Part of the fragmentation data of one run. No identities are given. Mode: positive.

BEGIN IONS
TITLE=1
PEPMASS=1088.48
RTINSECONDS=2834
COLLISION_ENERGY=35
616.1953 579
735.6222 193
826.2791 172
877.6455 374
899.2788 342
914.0658 202
920.2288 747
925.5533 197
975.5591 176
1012.8137 999
1021.6577 381
1043.7498 185
1060.6188 253
1070.7388 535
END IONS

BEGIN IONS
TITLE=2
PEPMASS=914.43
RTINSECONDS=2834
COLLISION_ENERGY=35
516.4142 182
689.9064 131
695.8723 162
718.1893 196
728.2602 219
817.8480 423
853.4230 497
855.8886 357
872.5994 780
885.4142 305
891.6265 999
897.6415 222
898.3648 269
901.1407 336
END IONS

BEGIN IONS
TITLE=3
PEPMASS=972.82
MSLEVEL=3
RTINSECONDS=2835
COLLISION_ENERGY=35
275.3794 999
680.2121 555
END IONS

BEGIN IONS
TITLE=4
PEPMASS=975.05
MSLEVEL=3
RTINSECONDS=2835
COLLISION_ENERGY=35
435.9237 568
861.6500 999
END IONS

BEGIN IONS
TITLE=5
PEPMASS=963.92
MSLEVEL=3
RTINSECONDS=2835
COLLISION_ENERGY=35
452.9303 999
END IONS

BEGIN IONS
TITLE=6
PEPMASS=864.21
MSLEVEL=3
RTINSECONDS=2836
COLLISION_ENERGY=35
492.1837 999
525.5266 104
END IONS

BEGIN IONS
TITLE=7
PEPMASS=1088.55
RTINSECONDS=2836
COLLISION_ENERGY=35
613.4839 574
639.4448 899
917.6521 297
947.2396 343
971.7847 302
972.7202 313
974.9375 650
980.3890 358
1032.3729 406
1060.0458 415
1069.1140 999
1069.9688 462
1070.5801 600
1074.8512 641
END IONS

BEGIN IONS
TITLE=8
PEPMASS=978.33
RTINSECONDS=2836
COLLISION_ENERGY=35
730.7298 279
753.4535 173
786.9117 251
848.5197 309
889.3877 166
899.0068 160
918.1052 344
928.6028 356
942.1318 198
944.9646 249
949.6179 999
950.7419 235
952.5643 255
956.9366 399
END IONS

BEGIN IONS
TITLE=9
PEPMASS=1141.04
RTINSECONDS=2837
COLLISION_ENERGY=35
475.0695 264
518.7725 221
535.9677 330
623.3315 397
684.3007 480
731.7689 275
884.4752 227
1010.3866 444
1016.8918 319
1083.0095 615
1112.6110 407
1122.6064 999
1126.7507 659
1127.7516 640
END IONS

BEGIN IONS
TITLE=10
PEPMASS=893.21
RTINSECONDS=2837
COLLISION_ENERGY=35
410.4391 904
461.1797 335
491.7133 445
508.1083 185
555.4734 404
623.2929 225
652.8723 460
737.1251 189
756.8976 548
768.6638 418
822.9017 999
835.5931 259
875.6052 445
876.6030 965
END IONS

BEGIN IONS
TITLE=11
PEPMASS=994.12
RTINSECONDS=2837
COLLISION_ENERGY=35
756.9919 407
813.1260 298
853.7456 355
870.2886 452
918.9436 489
924.1958 440
954.5776 479
956.9844 417
965.8986 627
966.6404 307
969.7434 365
970.8740 305
975.6260 999
976.4900 387
END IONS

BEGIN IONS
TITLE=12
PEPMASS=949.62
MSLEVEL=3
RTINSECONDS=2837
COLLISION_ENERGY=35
296.1430 173
336.2889 208
511.4471 245
619.6304 999
668.7487 103
674.5653 65
701.9486 155
751.8694 227
819.6690 283
864.7835 101
END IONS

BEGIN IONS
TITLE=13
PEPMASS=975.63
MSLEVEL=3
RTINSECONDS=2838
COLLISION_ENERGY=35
829.5704 999
845.7039 892
END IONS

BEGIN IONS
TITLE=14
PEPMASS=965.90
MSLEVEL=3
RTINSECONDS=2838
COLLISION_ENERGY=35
314.4596 424
347.0522 999
480.5694 318
517.0077 292
522.9451 262
932.9151 661
END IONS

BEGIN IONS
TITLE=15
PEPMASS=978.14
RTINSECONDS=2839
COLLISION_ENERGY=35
753.8060 169
788.3334 208
825.9627 261
836.5671 113
847.3220 172
848.8035 124
860.9580 410
912.8017 182
942.4226 583
949.7007 999
950.7993 402
953.7877 387
954.8200 336
959.3001 144
END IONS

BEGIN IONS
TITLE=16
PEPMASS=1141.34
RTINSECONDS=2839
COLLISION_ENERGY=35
489.2229 392
533.4152 343
643.6361 409
710.7369 838
746.9856 225
753.6778 340
848.7277 285
946.4883 999
1003.1600 299
1025.9550 280
1070.3326 244
1094.5864 309
1105.1025 338
1123.6572 324
END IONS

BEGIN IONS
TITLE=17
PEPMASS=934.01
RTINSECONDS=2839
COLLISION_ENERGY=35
615.0154 565
731.1528 563
750.4549 505
754.2562 927
772.7874 500
783.5809 460
835.5297 669
866.8106 557
903.4863 651
911.5507 999
912.5490 446
913.1866 510
915.6573 563
917.7266 634
END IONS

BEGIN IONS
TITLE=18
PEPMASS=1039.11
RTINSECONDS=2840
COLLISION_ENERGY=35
569.4738 248
623.3654 334
629.5867 445
674.6640 261
818.5109 279
825.7130 289
860.8827 758
865.4403 486
911.5558 460
994.7484 569
1010.6650 999
1011.6660 809
1020.9119 616
1022.1030 664
END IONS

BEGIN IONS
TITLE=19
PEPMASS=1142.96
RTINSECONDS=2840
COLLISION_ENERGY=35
424.7841 350
772.3459 272
990.6029 999
996.3062 318
1006.6263 303
1018.1309 668
1022.0583 264
1028.7535 307
1046.6831 389
1058.2980 699
1110.3320 475
1121.0768 312
1124.8569 361
1125.8428 366
END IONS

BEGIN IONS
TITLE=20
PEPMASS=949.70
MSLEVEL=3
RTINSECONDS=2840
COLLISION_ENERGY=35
489.3520 232
522.1472 71
609.4046 117
637.5365 581
736.9034 70
749.5696 630
810.4963 177
821.6890 311
836.4971 999
862.5623 377
864.5584 762
932.7645 718
END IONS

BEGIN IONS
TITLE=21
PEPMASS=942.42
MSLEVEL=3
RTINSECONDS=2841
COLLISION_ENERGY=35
917.9667 999
925.5743 199
END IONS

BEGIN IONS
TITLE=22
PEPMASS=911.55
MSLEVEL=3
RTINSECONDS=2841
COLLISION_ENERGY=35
248.0545 590
295.7187 999
END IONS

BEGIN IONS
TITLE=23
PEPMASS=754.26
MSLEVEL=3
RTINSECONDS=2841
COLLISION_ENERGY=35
398.5315 101
455.5992 141
702.1132 869
730.2789 999
END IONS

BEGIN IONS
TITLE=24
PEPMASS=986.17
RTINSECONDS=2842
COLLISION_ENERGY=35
825.6963 235
867.8765 695
881.9728 277
900.4093 222
918.2465 385
941.3563 266
942.4763 225
959.3655 401
964.1335 284
965.4043 526
966.2963 221
967.8309 439
968.9781 507
969.7350 999
END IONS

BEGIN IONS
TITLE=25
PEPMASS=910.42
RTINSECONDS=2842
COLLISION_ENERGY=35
742.4721 431
757.3983 268
772.0223 817
785.8916 291
801.5101 333
825.7114 311
828.5110 597
841.6373 290
846.9031 328
863.7488 547
868.2121 288
870.2298 999
872.0967 242
894.7798 372
END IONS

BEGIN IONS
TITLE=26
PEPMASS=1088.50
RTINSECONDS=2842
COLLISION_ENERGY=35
583.6119 311
600.3220 234
611.3080 271
901.3131 228
903.5889 234
905.5048 254
925.3311 381
961.5941 231
981.2546 250
1044.6014 321
1045.8853 336
1056.1980 606
1065.8389 999
1069.9641 623
END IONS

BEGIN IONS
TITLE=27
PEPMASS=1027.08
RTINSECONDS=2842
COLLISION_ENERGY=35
523.2856 753
603.0587 449
607.6079 486
693.2711 518
714.9509 250
756.1285 277
784.5896 609
811.3951 284
822.8444 388
912.7542 405
969.6135 774
987.6013 564
999.8865 217
1008.7668 999
END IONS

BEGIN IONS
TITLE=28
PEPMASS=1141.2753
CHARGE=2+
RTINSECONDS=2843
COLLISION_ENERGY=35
1779.9480 62
1909.0374 117
1910.8777 45
1917.5082 62
1931.5851 46
1936.8434 84
1938.8041 74
1958.3185 43
1969.4772 127
1974.7859 641
1992.3463 64
1994.2399 999
1997.9537 189
1999.2189 213
END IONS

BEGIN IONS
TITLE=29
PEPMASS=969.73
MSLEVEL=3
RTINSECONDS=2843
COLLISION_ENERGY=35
532.2371 151
597.9465 96
646.5608 47
733.6512 156
745.4504 109
894.9714 180
933.6315 41
942.3807 999
956.9415 149
END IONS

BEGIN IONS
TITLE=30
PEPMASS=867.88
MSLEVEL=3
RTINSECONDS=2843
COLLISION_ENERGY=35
289.5667 999
753.6207 510
776.9535 512
END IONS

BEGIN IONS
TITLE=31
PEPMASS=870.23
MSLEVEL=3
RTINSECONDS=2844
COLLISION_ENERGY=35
414.8320 999
735.3853 726
828.1010 452
END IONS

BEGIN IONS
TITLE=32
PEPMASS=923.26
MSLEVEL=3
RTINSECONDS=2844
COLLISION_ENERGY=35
275.8830 954
298.0262 999
723.3425 758
END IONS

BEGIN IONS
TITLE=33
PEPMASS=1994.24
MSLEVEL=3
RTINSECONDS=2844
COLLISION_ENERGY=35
1819.9316 133
1902.2375 130
1909.2788 358
1931.2517 172
1935.3054 145
1947.6372 336
1956.6863 320
1970.6890 999
1975.4875 360
1978.4490 155
1981.7188 110
1986.4839 154
1987.2700 267
1989.8840 419
END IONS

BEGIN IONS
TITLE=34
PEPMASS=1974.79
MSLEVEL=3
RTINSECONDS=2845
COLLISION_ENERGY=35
1854.4688 329
1886.1292 357
1903.3899 443
1908.3489 152
1913.4475 221
1922.2571 999
1930.1724 134
1936.5979 205
1949.6494 266
1952.8811 384
1960.8303 249
1967.3674 203
1971.2805 678
1972.4729 593
END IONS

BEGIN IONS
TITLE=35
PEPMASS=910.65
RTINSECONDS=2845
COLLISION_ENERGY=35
754.3513 160
823.6146 220
828.6553 240
847.3405 319
869.9982 234
882.7205 280
887.4672 437
889.1784 215
889.8150 191
891.5994 999
892.3816 440
893.0251 251
893.7557 297
897.5407 290
END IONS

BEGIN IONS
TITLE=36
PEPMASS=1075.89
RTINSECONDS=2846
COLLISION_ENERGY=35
402.0142 67
809.7115 320
817.2413 166
835.4966 206
853.5419 256
864.6445 321
884.3743 181
947.6904 100
970.1411 999
1035.4143 525
1040.1897 280
1048.1279 91
1057.8151 330
END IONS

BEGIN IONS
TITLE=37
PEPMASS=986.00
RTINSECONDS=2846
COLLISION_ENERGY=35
742.6385 347
754.6084 278
864.2953 219
865.4236 362
867.8269 304
918.1041 285
941.7272 542
954.2954 207
957.7119 268
959.3563 395
965.7413 803
966.6897 225
968.0494 362
969.5537 999
END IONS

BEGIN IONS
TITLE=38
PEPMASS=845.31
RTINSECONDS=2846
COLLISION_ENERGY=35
419.4293 150
448.9731 170
517.2457 236
546.5862 142
568.4567 145
602.1904 211
647.3425 422
681.4761 212
734.5915 151
761.3397 355
787.7322 192
809.4426 176
827.4499 999
828.5114 135
END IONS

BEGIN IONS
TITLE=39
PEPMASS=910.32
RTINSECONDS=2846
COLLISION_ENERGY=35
495.2985 498
759.4753 583
760.1448 355
838.4575 480
850.7216 325
859.8844 999
861.4769 624
865.6696 382
868.2440 759
870.4926 686
888.0204 655
891.1547 496
892.2004 743
896.4767 325
END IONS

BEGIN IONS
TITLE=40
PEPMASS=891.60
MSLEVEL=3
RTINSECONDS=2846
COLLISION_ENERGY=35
793.6177 999
END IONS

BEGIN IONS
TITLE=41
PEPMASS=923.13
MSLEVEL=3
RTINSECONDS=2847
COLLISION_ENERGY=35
458.6319 884
894.8655 999
END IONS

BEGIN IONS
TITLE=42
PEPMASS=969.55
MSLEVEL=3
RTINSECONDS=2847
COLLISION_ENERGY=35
404.1005 34
725.8236 334
825.6603 929
869.4902 59
870.8915 68
888.7446 106
939.7745 122
941.5532 173
943.7073 39
950.4319 999
END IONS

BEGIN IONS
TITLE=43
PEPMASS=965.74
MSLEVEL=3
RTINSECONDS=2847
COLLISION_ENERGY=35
455.2329 150
560.2977 671
700.8920 178
848.9166 999
864.4988 211
947.5803 349
END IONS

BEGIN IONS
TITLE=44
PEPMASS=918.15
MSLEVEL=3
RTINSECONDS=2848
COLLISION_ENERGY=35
439.5312 92
661.4509 71
902.2742 999
904.8251 141
END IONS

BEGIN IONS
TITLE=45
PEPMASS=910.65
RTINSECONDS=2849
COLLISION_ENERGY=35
759.5355 316
814.8714 221
838.2148 280
844.0458 218
863.0336 225
865.4377 360
868.4265 766
887.5358 707
888.7933 360
889.9603 325
891.4411 670
892.5236 460
893.4131 999
898.6612 216
END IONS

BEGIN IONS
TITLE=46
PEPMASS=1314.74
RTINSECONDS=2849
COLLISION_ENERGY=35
482.8826 179
501.8920 999
692.4855 132
724.6562 352
812.6611 120
1060.3835 220
1268.8044 219
1288.6277 191
1297.8181 633
END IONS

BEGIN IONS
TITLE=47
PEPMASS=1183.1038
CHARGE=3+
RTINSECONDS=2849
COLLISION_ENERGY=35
1213.0458 197
1278.1243 185
1348.3241 158
1923.2629 641
1945.6125 120
1952.1554 256
1959.3748 999
1961.8147 105
1963.3068 220
1964.3689 357
1965.1769 254
1982.6833 541
1987.3694 134
1997.4325 270
END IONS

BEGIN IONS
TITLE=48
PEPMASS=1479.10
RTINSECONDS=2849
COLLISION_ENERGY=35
625.1210 274
1191.9938 168
1237.6591 330
1315.5017 465
1354.1609 348
1356.3123 236
1378.9658 999
1388.4326 689
1418.0557 632
1425.8739 267
1431.9531 273
1449.4100 268
1460.5698 245
1462.4874 305
END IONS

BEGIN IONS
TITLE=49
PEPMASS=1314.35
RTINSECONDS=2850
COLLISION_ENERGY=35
618.2634 586
871.6979 326
887.0237 635
935.8452 362
968.2875 575
1104.4866 491
1115.1656 486
1185.3900 507
1242.5350 718
1276.4819 760
1278.8079 315
1279.6991 810
1286.5173 360
1296.9126 999
END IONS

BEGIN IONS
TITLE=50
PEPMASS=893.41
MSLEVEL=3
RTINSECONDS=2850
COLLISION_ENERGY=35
864.5572 999
END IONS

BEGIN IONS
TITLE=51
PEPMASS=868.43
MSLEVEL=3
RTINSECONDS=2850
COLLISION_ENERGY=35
518.1022 104
653.5818 438
658.4283 98
723.7643 250
742.2374 417
822.5634 999
836.2327 487
END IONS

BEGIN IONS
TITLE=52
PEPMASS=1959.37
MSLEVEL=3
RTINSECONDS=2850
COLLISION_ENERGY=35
1676.1670 120
1809.0457 254
1812.8586 419
1856.2036 520
1877.8862 627
1894.2122 138
1908.2542 999
1909.1101 169
1922.5500 129
1930.0427 149
1941.4709 281
1945.4700 139
1946.1902 471
1952.2061 889
END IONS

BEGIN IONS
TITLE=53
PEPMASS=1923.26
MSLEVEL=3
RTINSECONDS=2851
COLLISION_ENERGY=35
835.2524 79
1537.0625 110
1797.4365 128
1837.2849 65
1839.1458 104
1873.7710 99
1889.0403 122
1891.1560 56
1894.8420 248
1903.0977 99
1906.5891 56
1911.6790 134
1919.9905 486
1921.5791 999
END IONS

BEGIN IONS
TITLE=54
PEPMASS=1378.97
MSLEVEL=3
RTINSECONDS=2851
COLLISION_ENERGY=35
1190.3677 815
1293.3010 999
END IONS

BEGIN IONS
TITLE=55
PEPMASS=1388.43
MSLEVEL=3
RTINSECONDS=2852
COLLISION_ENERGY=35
652.8734 999
END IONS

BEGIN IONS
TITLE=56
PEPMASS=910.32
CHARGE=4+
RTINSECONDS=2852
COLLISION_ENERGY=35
888.9493 281
892.1579 209
893.3979 167
963.8275 220
965.8252 395
974.6505 341
1006.7449 235
1913.9509 150
1922.0408 154
1949.5065 194
1963.5320 246
1969.6422 999
1993.7590 409
1999.5167 576
END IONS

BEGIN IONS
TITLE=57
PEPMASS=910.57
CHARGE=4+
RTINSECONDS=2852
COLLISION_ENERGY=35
889.9871 286
893.7463 418
922.7963 377
941.6497 532
963.4697 317
965.8523 999
967.9363 355
975.2183 402
982.2732 443
1902.2664 484
1904.5392 844
1942.2538 480
1947.9532 387
1994.7194 775
END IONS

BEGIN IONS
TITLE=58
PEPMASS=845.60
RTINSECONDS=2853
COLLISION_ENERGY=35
525.5469 288
668.3728 228
743.0733 342
760.2599 351
768.8803 190
781.7629 224
786.0849 507
803.8127 412
804.5728 259
809.4599 999
819.5906 939
827.7153 725
828.3636 546
829.5571 466
END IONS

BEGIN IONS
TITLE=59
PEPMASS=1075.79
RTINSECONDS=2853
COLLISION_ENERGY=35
516.2614 369
573.5223 290
697.5225 545
737.4454 490
831.8685 533
862.6926 289
865.6581 798
944.2673 291
945.6753 955
961.5623 689
966.7545 999
971.4354 577
1005.1382 655
1058.8296 888
END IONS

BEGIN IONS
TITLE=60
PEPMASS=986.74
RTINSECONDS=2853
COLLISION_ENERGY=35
725.1769 334
725.9810 314
742.7104 305
792.1820 354
865.1090 247
867.7601 404
868.5814 264
870.4955 284
895.5240 284
943.0632 239
957.4429 357
959.2239 446
965.8029 999
969.5950 911
END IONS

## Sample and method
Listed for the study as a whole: food metagenome, blank sample
MS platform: LTQ-FT (Thermo Fisher Scientific)
Sample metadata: food: Liquid milk; organism: food metagenome
Dataset: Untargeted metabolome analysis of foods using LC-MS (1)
